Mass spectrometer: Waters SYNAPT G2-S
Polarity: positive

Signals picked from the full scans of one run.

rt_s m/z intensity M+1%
781 717.588 4.0e2 -
781 824.349 3.8e2 -
781 131.055 3.0e2 -
784 203.100 4.7e2 -
784 206.100 4.6e2 -
784 258.145 4.2e2 -
784 752.615 3.7e2 -
784 841.326 3.6e2 -
784 340.358 3.6e2 -
784 593.396 2.5e2 -
788 442.315 4.9e2 -
788 350.258 4.2e2 -
788 427.287 3.3e2 -
788 285.239 3.1e2 -
790 747.577 5.1e2 -
790 165.071 5.0e2 -
790 679.432 4.6e2 -
790 85.069 4.4e2 -
790 101.950 4.2e2 -
790 526.444 3.9e2 -
790 705.552 3.7e2 -
790 658.531 2.8e2 -
792 700.578 4.3e2 -
792 482.414 3.8e2 -
792 327.203 3.4e2 -
792 684.600 3.4e2 -
792 268.129 2.7e2 -
796 686.567 4.9e2 -
796 160.081 4.5e2 -
796 230.139 3.8e2 -
796 213.108 3.1e2 -
798 215.100 4.5e2 -
798 72.930 4.3e2 -
798 677.507 4.2e2 -
798 180.108 4.0e2 -
798 610.201 4.0e2 -
798 150.061 3.9e2 -
798 209.149 3.9e2 -
798 275.161 3.9e2 -
798 232.152 3.8e2 -
